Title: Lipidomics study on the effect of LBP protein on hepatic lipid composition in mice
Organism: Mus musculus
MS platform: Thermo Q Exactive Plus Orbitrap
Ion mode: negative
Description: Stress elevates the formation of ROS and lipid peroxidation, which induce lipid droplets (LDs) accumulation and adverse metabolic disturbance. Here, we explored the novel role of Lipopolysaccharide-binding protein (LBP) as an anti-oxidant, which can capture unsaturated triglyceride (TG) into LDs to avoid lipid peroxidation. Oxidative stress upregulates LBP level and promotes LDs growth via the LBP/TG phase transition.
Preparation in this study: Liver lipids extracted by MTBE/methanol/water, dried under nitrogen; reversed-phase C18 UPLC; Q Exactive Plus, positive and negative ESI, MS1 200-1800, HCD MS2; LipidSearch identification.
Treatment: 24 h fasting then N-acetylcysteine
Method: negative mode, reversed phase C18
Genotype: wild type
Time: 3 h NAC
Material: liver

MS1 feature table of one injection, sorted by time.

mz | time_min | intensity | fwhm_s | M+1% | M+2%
227.092 | 15.14 | 5.2e4 | 289 | - | -
722.667 | 15.18 | 9.0e5 | 6 | 41 | 12
267.196 | 15.18 | 6.5e4 | 563 | - | -
877.663 | 15.18 | 6.2e4 | 63 | - | -
299.223 | 15.18 | 5.1e4 | 55 | - | -
844.740 | 15.21 | 3.0e5 | 7 | 66 | -
736.486 | 15.21 | 3.0e5 | 6 | 114 | -
748.486 | 15.21 | 2.7e5 | 6 | 76 | -
805.624 | 15.21 | 8.2e4 | 51 | 64 | -
241.181 | 15.21 | 6.7e4 | 463 | - | -
473.283 | 15.21 | 6.5e4 | 48 | - | -
314.242 | 15.21 | 5.8e4 | 389 | - | -
1478.996 | 15.23 | 6.6e4 | 11 | - | -
368.746 | 15.23 | 6.1e4 | 15 | - | -
368.495 | 15.23 | 5.9e4 | 13 | - | -
374.746 | 15.23 | 5.1e4 | 13 | - | -
1519.962 | 15.25 | 2.8e5 | 18 | 78 | -
1409.948 | 15.25 | 8.5e4 | 17 | 107 | -
870.755 | 15.25 | 6.4e4 | 7 | - | -
761.996 | 15.25 | 5.1e4 | 7 | - | -
227.129 | 15.27 | 1.0e5 | 508 | - | -
481.332 | 15.27 | 7.3e4 | 49 | - | -
878.666 | 15.27 | 5.4e4 | 45 | - | -
1587.948 | 15.27 | 5.3e4 | 17 | - | -
1564.955 | 15.27 | 5.1e4 | 14 | - | -
1523.994 | 15.30 | 8.8e5 | 14 | 89 | 51
1435.966 | 15.30 | 2.9e5 | 14 | 87 | 42
1537.936 | 15.30 | 2.0e5 | 27 | 91 | -
301.224 | 15.30 | 1.4e5 | 6 | - | -
239.129 | 15.30 | 7.6e4 | 80 | - | -
610.542 | 15.30 | 7.4e4 | 7 | - | -
215.019 | 15.30 | 5.9e4 | 110 | - | -
838.751 | 15.34 | 2.5e5 | 6 | 51 | 23
1563.950 | 15.37 | 7.2e4 | 16 | - | -
1605.922 | 15.37 | 6.3e4 | 7 | 87 | -
1461.979 | 15.39 | 7.1e4 | 11 | - | -
724.683 | 15.42 | 3.8e5 | 6 | 52 | -
1397.949 | 15.42 | 3.5e5 | 13 | 82 | 36
1550.005 | 15.42 | 9.1e4 | 14 | 71 | 39
1487.930 | 15.46 | 7.0e4 | 21 | 75 | -
